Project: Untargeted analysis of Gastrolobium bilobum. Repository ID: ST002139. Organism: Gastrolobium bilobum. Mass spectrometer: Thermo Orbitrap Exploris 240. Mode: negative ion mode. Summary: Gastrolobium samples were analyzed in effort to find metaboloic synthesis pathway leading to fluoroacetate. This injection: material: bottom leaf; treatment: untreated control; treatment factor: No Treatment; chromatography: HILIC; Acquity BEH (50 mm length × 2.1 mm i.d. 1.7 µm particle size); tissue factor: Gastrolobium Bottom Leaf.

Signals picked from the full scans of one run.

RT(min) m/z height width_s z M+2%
0.23 287.223 2.0e5 1 1 -
0.23 171.103 1.9e5 1 - -
0.23 349.209 1.8e5 1 - -
0.23 274.093 1.8e5 1 - -
0.23 366.200 1.8e5 1 - -
0.23 134.895 1.4e5 4 - -
0.23 325.091 1.4e5 1 - -
0.23 339.180 1.3e5 1 - -
0.23 256.192 1.3e5 1 - -
0.23 474.234 1.0e5 1 - -
0.23 213.880 8.2e4 2 - -
0.23 390.213 7.1e4 1 - -
0.23 406.208 5.6e4 1 - -
0.23 340.098 5.3e4 1 - -
0.23 413.291 5.0e4 1 - -
0.23 256.155 4.4e5 1 1 -
0.23 265.141 1.9e5 1 - -
0.23 297.134 1.8e5 1 - -
0.23 306.120 1.5e5 1 - -
0.23 329.197 1.4e5 1 - -
0.23 291.124 1.4e5 1 - -
0.23 306.156 1.2e5 1 - -
0.23 326.083 1.1e5 1 - -
0.23 281.116 1.0e5 1 - -
0.23 183.066 6.5e4 1 - -
0.23 376.198 6.5e4 1 - -
0.23 155.866 4.8e4 3 - -
0.23 221.082 5.2e5 1 1 -
0.23 313.202 2.3e5 1 - -
0.23 417.177 1.5e5 0 - -
0.23 282.171 7.0e4 1 - -
0.23 503.250 6.8e4 1 - -
0.23 251.127 1.6e5 1 - -
0.23 329.070 1.6e5 1 - -
0.23 212.056 1.3e5 1 - -
0.23 395.098 1.3e5 1 - -
0.23 427.161 1.2e5 1 - -
0.23 167.837 1.1e5 2 - -
0.23 231.992 7.6e4 1 - -
0.23 61.989 6.3e4 3 - -
0.23 280.150 6.2e4 1 - -
0.23 85.030 6.1e4 1 - -
0.23 536.986 6.0e4 1 - -
0.24 305.172 5.5e5 1 1 -
0.24 299.187 2.2e5 1 1 -
0.24 278.153 2.1e5 1 - -
0.24 342.101 1.6e5 1 - -
0.24 310.164 1.5e5 1 - -
0.24 347.026 1.5e5 1 - -
0.24 403.161 1.4e5 1 - -
0.24 359.099 1.3e5 1 - -
0.24 99.009 1.2e5 1 - -
0.24 306.135 1.0e5 1 - -
0.24 272.934 9.8e4 1 - -
0.24 263.041 7.3e4 1 - -
0.24 312.067 5.6e4 1 - -
0.24 336.919 5.1e5 1 - -
0.24 93.008 4.4e5 5 - -
0.24 166.897 3.1e5 1 - -
0.24 167.002 3.1e5 1 - -
0.24 338.916 2.9e5 1 - -
0.24 303.160 1.2e5 1 - -
0.24 235.098 1.1e5 1 - -
0.24 385.260 7.8e4 1 - -
0.24 345.083 6.8e4 1 - -
0.24 171.831 6.7e4 1 - -
0.24 275.052 6.5e4 1 - -
0.24 136.892 6.0e4 3 - -
0.24 323.182 5.7e5 1 1 -
0.24 272.187 3.0e5 1 - -
0.24 257.819 2.2e5 3 - -
0.24 296.163 1.8e5 1 - -
0.24 237.111 1.8e5 1 - -
0.24 253.108 1.6e5 1 - -
0.24 315.054 1.2e5 1 - -
0.24 353.216 8.1e4 1 - -
0.24 399.275 7.2e4 1 - -
0.24 298.160 5.3e4 1 - -
0.24 255.822 2.4e5 3 - -
0.24 285.171 2.3e5 1 - -
0.24 290.088 2.2e5 1 - -
0.24 254.176 1.2e5 1 - -
0.24 153.019 9.2e4 1 - -
0.24 259.816 7.7e4 3 - -
0.25 208.850 5.7e5 1 - -
0.25 339.200 4.9e5 1 1 -
0.25 197.808 4.3e5 3 - -
0.25 206.852 4.3e5 1 - -
0.25 224.804 4.2e5 1 - -
0.25 195.811 3.9e5 3 - -
0.25 316.739 3.8e5 1 - -
0.25 291.156 3.5e5 1 - -
0.25 226.801 2.8e5 1 - -
0.25 318.737 1.8e5 1 - -
0.25 210.847 1.7e5 1 - -
0.25 341.085 1.2e5 1 - -
0.25 371.244 1.1e5 1 - -
0.25 264.137 1.1e5 1 - -
0.25 303.181 6.9e4 1 - -
0.25 328.062 6.8e4 1 - -
